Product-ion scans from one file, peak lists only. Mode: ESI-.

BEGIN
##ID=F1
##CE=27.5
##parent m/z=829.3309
m/z|Intensity
59.0124|53
93.0333|63
94.0286|310
107.0363|45
122.0600|443
134.0602|56
138.0553|89
152.0707|783
223.0870|52
239.1186|51
265.0981|280
277.0973|50
283.1086|60
293.0940|76
294.1000|47
297.1237|105
430.1792|176
458.1725|103
459.1794|58
502.1613|64
503.1689|71
534.1880|656
535.1906|123
628.2304|191
631.2410|54
673.2467|50
691.2610|1000
692.2655|161
END

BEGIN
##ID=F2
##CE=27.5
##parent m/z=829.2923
m/z|Intensity
59.0125|1000
71.0125|438
72.9917|26
73.0282|377
83.0125|136
85.0282|86
89.0232|120
96.9590|29
101.0232|438
113.0233|150
119.0339|62
125.0234|28
131.0339|38
143.0340|48
149.0445|80
154.0612|22
161.0446|158
179.0554|22
221.0665|44
429.1542|21
441.1559|27
680.1960|34
END

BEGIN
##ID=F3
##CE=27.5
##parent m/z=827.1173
m/z|Intensity
59.0125|48
71.0126|62
73.0282|48
85.0281|30
87.0075|49
93.0333|126
131.0335|32
153.0006|26
163.0024|40
171.0444|72
178.9802|63
179.9879|90
180.9958|52
206.9754|30
257.0453|132
259.0071|60
283.0046|27
299.0014|46
314.9969|77
326.9967|861
328.0007|80
420.0312|27
421.0388|584
422.0410|60
439.0486|75
747.1600|1000
748.1628|174
827.1161|79
END

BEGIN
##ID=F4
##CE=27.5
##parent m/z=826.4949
m/z|Intensity
59.0124|34
71.0126|32
83.0489|26
84.0441|34
89.0231|22
101.0232|33
102.0548|632
113.0232|20
209.1176|746
210.1207|38
227.1282|165
235.0817|84
253.0925|95
277.2171|1000
278.2207|90
445.2065|29
513.3074|40
782.4681|29
END

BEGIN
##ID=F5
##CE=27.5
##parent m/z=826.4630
m/z|Intensity
63.9610|26
71.0125|124
78.9846|91
79.9559|172
80.9639|1000
85.0281|39
87.0073|49
94.9796|201
96.9588|51
101.0229|30
106.9796|47
122.9745|38
125.0231|31
134.9749|61
148.9905|71
152.9850|75
164.9854|165
206.9964|44
209.1168|39
225.0069|333
255.2316|23
277.2174|33
325.1841|62
526.1969|38
537.2764|26
782.4352|175
783.4427|31
826.4626|995
END

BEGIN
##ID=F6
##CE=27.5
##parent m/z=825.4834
m/z|Intensity
183.0114|255
197.0274|20
311.1685|1000
312.1720|80
END

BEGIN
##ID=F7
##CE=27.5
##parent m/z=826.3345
m/z|Intensity
59.0125|42
85.0281|29
93.0334|361
96.9589|49
107.0364|65
116.9274|80
120.0807|28
122.0601|339
134.0600|36
139.0268|35
152.0708|593
277.0980|32
279.1131|39
331.1449|71
343.1082|77
355.1295|29
356.1152|48
357.1225|66
371.1393|128
385.1548|30
415.1296|107
508.1876|124
540.2130|31
613.2425|305
614.2458|74
688.2656|132
720.2925|1000
721.2961|219
END

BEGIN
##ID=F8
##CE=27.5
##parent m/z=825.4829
m/z|Intensity
183.0113|213
197.0270|82
311.1684|1000
312.1717|90
END

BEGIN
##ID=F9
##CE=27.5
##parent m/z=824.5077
m/z|Intensity
59.0125|53
78.9578|73
81.0334|42
83.0127|87
97.0284|43
97.0647|77
123.0441|71
123.0806|51
125.0962|139
137.0962|67
163.1120|150
185.1174|141
191.1073|37
191.1433|135
207.1015|79
209.1178|826
210.1211|49
225.1127|84
245.1909|308
271.1702|41
277.2172|1000
278.2208|72
289.1810|956
290.1844|48
307.1913|849
308.1946|55
502.2946|402
503.2965|37
END

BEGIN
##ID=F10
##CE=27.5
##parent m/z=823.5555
m/z|Intensity
58.0280|9
78.9577|22
81.0333|163
83.0490|420
96.9590|88
96.9685|16
100.0757|59
145.0502|10
199.1811|79
207.1508|12
224.1767|10
225.1601|91
243.1712|200
244.1755|13
353.2079|51
451.3281|37
469.3402|118
470.3424|15
579.3747|15
695.5076|46
696.5059|11
823.5549|1000
END

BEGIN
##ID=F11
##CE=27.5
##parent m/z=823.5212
m/z|Intensity
59.0125|68
71.0125|81
73.0281|26
85.0282|96
87.0075|21
89.0231|41
97.0282|23
101.0232|76
113.0232|38
145.0495|23
161.0445|40
171.1018|216
183.1382|38
197.1176|22
211.1333|65
229.1443|31
235.0818|186
253.0925|251
277.2170|1000
278.2203|75
291.1968|42
293.2121|56
295.2278|50
309.2069|140
311.2229|35
327.2174|685
328.2211|49
545.2964|21
END

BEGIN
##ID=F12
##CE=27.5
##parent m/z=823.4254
m/z|Intensity
59.0126|146
61.9870|122
71.0127|153
79.9561|82
80.9640|348
83.0492|68
94.9797|68
96.9591|138
101.0235|62
125.0959|79
171.1019|124
197.1177|146
201.1122|76
209.1176|1000
225.0072|68
225.1125|92
227.1292|202
235.0813|64
253.0923|140
283.1385|91
289.1805|125
291.1967|184
307.1918|141
309.2070|656
445.2085|91
545.2960|76
779.4030|62
823.4186|674
END

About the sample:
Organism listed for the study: Cucurbita moschata
Instrument: Q Exactive
Study: Reference metabolome of Cucurbita moschata, several tissues, redundant spectra removed
